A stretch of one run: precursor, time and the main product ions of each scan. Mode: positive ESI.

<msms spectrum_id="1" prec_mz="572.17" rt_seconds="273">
<peaks>
  <peak mz="563.3542" ab="47"/>
  <peak mz="559.0572" ab="45"/>
  <peak mz="555.0048" ab="155"/>
  <peak mz="554.1384" ab="1000"/>
  <peak mz="553.2499" ab="367"/>
  <peak mz="545.1570" ab="42"/>
  <peak mz="537.1599" ab="142"/>
  <peak mz="536.5594" ab="208"/>
  <peak mz="536.0017" ab="144"/>
  <peak mz="528.1492" ab="125"/>
  <peak mz="527.0826" ab="103"/>
  <peak mz="525.9363" ab="98"/>
  <peak mz="510.9065" ab="68"/>
  <peak mz="510.0538" ab="63"/>
  <peak mz="509.2330" ab="48"/>
  <peak mz="507.9485" ab="40"/>
  <peak mz="492.4013" ab="52"/>
  <peak mz="352.2951" ab="47"/>
</peaks>
</msms>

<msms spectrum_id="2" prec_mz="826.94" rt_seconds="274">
<peaks>
  <peak mz="809.8423" ab="215"/>
  <peak mz="809.1364" ab="1000"/>
  <peak mz="808.1481" ab="615"/>
  <peak mz="798.2504" ab="216"/>
  <peak mz="796.2386" ab="148"/>
  <peak mz="782.6277" ab="99"/>
  <peak mz="782.0869" ab="328"/>
  <peak mz="773.8906" ab="110"/>
  <peak mz="765.0745" ab="120"/>
  <peak mz="764.3446" ab="148"/>
  <peak mz="728.9753" ab="154"/>
  <peak mz="704.2368" ab="140"/>
  <peak mz="685.3239" ab="118"/>
  <peak mz="679.2290" ab="139"/>
  <peak mz="672.2346" ab="129"/>
  <peak mz="545.7645" ab="120"/>
  <peak mz="492.2620" ab="119"/>
  <peak mz="347.2292" ab="102"/>
</peaks>
</msms>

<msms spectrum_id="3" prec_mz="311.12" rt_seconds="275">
<peaks>
  <peak mz="302.0088" ab="37"/>
  <peak mz="294.0988" ab="222"/>
  <peak mz="293.1376" ab="1000"/>
  <peak mz="275.1110" ab="176"/>
  <peak mz="267.0906" ab="144"/>
  <peak mz="266.1510" ab="36"/>
  <peak mz="265.0911" ab="165"/>
  <peak mz="251.2366" ab="34"/>
  <peak mz="250.1698" ab="40"/>
  <peak mz="249.0848" ab="79"/>
  <peak mz="247.1292" ab="56"/>
  <peak mz="236.1245" ab="39"/>
  <peak mz="222.9636" ab="46"/>
</peaks>
</msms>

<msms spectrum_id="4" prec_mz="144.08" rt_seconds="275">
<peaks>
  <peak mz="126.9236" ab="650"/>
  <peak mz="125.9602" ab="1000"/>
  <peak mz="115.9017" ab="180"/>
  <peak mz="113.9245" ab="59"/>
  <peak mz="111.9498" ab="38"/>
  <peak mz="103.0612" ab="125"/>
  <peak mz="102.0015" ab="277"/>
  <peak mz="101.0773" ab="165"/>
  <peak mz="99.9136" ab="93"/>
  <peak mz="98.9760" ab="57"/>
  <peak mz="97.9777" ab="239"/>
  <peak mz="87.9272" ab="223"/>
  <peak mz="85.9893" ab="213"/>
  <peak mz="85.0746" ab="40"/>
  <peak mz="84.0537" ab="100"/>
  <peak mz="82.9513" ab="51"/>
  <peak mz="72.0869" ab="46"/>
  <peak mz="60.0421" ab="34"/>
</peaks>
</msms>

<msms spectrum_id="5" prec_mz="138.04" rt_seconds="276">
<peaks>
  <peak mz="120.9757" ab="396"/>
  <peak mz="110.8731" ab="519"/>
  <peak mz="109.9658" ab="632"/>
  <peak mz="104.0258" ab="31"/>
  <peak mz="101.8913" ab="60"/>
  <peak mz="98.0604" ab="88"/>
  <peak mz="97.0531" ab="402"/>
  <peak mz="95.8856" ab="1000"/>
  <peak mz="95.0845" ab="40"/>
  <peak mz="83.1198" ab="42"/>
  <peak mz="72.0518" ab="121"/>
  <peak mz="68.9244" ab="194"/>
  <peak mz="57.9147" ab="68"/>
  <peak mz="55.8988" ab="51"/>
</peaks>
</msms>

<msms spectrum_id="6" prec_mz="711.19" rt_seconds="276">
<peaks>
  <peak mz="694.0874" ab="209"/>
  <peak mz="693.1237" ab="1000"/>
  <peak mz="692.2809" ab="241"/>
  <peak mz="674.9980" ab="129"/>
  <peak mz="667.2842" ab="98"/>
  <peak mz="666.3635" ab="82"/>
  <peak mz="665.1270" ab="87"/>
  <peak mz="663.2367" ab="68"/>
  <peak mz="657.3878" ab="107"/>
  <peak mz="649.1118" ab="240"/>
  <peak mz="631.2971" ab="71"/>
  <peak mz="628.4778" ab="74"/>
  <peak mz="614.9859" ab="116"/>
  <peak mz="498.6814" ab="131"/>
  <peak mz="461.3444" ab="70"/>
  <peak mz="353.2563" ab="72"/>
  <peak mz="341.1193" ab="87"/>
  <peak mz="325.3347" ab="93"/>
</peaks>
</msms>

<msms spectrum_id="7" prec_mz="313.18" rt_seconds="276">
<peaks>
  <peak mz="304.0520" ab="55"/>
  <peak mz="298.1105" ab="112"/>
  <peak mz="296.1421" ab="251"/>
  <peak mz="295.0530" ab="939"/>
  <peak mz="285.1164" ab="56"/>
  <peak mz="278.1931" ab="55"/>
  <peak mz="277.0432" ab="134"/>
  <peak mz="269.1506" ab="130"/>
  <peak mz="268.0333" ab="113"/>
  <peak mz="267.0245" ab="187"/>
  <peak mz="254.0814" ab="1000"/>
  <peak mz="253.0395" ab="86"/>
  <peak mz="251.0999" ab="72"/>
  <peak mz="242.2316" ab="131"/>
  <peak mz="239.1912" ab="72"/>
  <peak mz="233.0702" ab="50"/>
  <peak mz="225.1764" ab="135"/>
  <peak mz="155.8972" ab="51"/>
</peaks>
</msms>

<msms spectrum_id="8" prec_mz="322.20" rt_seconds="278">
<peaks>
  <peak mz="305.0522" ab="223"/>
  <peak mz="304.1051" ab="1000"/>
  <peak mz="294.1664" ab="184"/>
  <peak mz="286.2750" ab="108"/>
  <peak mz="277.9522" ab="138"/>
  <peak mz="277.1642" ab="44"/>
  <peak mz="276.1147" ab="126"/>
  <peak mz="262.1974" ab="69"/>
  <peak mz="260.1598" ab="41"/>
  <peak mz="258.0268" ab="46"/>
  <peak mz="248.0566" ab="31"/>
  <peak mz="210.2471" ab="40"/>
  <peak mz="207.9392" ab="141"/>
  <peak mz="192.1820" ab="544"/>
  <peak mz="136.0589" ab="33"/>
  <peak mz="123.0375" ab="100"/>
  <peak mz="121.9778" ab="124"/>
</peaks>
</msms>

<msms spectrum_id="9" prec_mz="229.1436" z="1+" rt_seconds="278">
<peaks>
  <peak mz="219.7658" ab="79"/>
  <peak mz="212.1440" ab="70"/>
  <peak mz="210.9311" ab="1000"/>
  <peak mz="208.0552" ab="49"/>
  <peak mz="200.8710" ab="141"/>
  <peak mz="193.0975" ab="56"/>
  <peak mz="186.9748" ab="62"/>
  <peak mz="185.1568" ab="39"/>
  <peak mz="184.0580" ab="58"/>
  <peak mz="183.1051" ab="132"/>
  <peak mz="170.0137" ab="39"/>
  <peak mz="168.9641" ab="35"/>
  <peak mz="146.9351" ab="143"/>
  <peak mz="128.9375" ab="127"/>
  <peak mz="115.9671" ab="677"/>
</peaks>
</msms>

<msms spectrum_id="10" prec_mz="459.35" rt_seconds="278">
<peaks>
  <peak mz="450.3048" ab="61"/>
  <peak mz="442.1170" ab="739"/>
  <peak mz="441.0215" ab="1000"/>
  <peak mz="427.3600" ab="37"/>
  <peak mz="424.9666" ab="50"/>
  <peak mz="423.9456" ab="185"/>
  <peak mz="423.0859" ab="198"/>
  <peak mz="416.9594" ab="35"/>
  <peak mz="416.1123" ab="106"/>
  <peak mz="415.1736" ab="92"/>
  <peak mz="414.1955" ab="40"/>
  <peak mz="413.0396" ab="68"/>
  <peak mz="398.2019" ab="65"/>
  <peak mz="397.0914" ab="36"/>
  <peak mz="396.2687" ab="51"/>
  <peak mz="383.4302" ab="36"/>
  <peak mz="379.2728" ab="60"/>
  <peak mz="371.3437" ab="46"/>
</peaks>
</msms>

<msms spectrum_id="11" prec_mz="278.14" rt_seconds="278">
<peaks>
  <peak mz="261.1053" ab="261"/>
  <peak mz="260.0894" ab="1000"/>
  <peak mz="250.0081" ab="93"/>
  <peak mz="246.1693" ab="35"/>
  <peak mz="242.2088" ab="73"/>
  <peak mz="235.9431" ab="38"/>
  <peak mz="235.2315" ab="87"/>
  <peak mz="234.0631" ab="187"/>
  <peak mz="233.0680" ab="40"/>
  <peak mz="232.0900" ab="193"/>
  <peak mz="220.1678" ab="41"/>
  <peak mz="219.0507" ab="39"/>
  <peak mz="218.1933" ab="64"/>
  <peak mz="216.0762" ab="81"/>
  <peak mz="206.0960" ab="42"/>
  <peak mz="198.1057" ab="41"/>
  <peak mz="192.1841" ab="44"/>
  <peak mz="190.0244" ab="48"/>
</peaks>
</msms>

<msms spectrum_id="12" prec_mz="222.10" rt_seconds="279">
<peaks>
  <peak mz="204.0113" ab="244"/>
  <peak mz="203.0722" ab="37"/>
  <peak mz="179.9938" ab="82"/>
  <peak mz="176.0571" ab="52"/>
  <peak mz="148.0120" ab="1000"/>
  <peak mz="129.9126" ab="45"/>
  <peak mz="101.9868" ab="215"/>
</peaks>
</msms>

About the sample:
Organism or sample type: Ircinia campana
Mass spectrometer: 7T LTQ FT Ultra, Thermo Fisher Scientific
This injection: treatment: exhalent seawater; setting: near-shore hard bottom reef; material: seawater dissolved organic matter extract; method: reverse phase LC, positive ESI, FT-ICR
Dataset: MetaboLights MTBLS281 - GNPS Sponge exhalent seawater contains a unique chemical profile of dissolved organic matter
Tags: Coral reef sea water
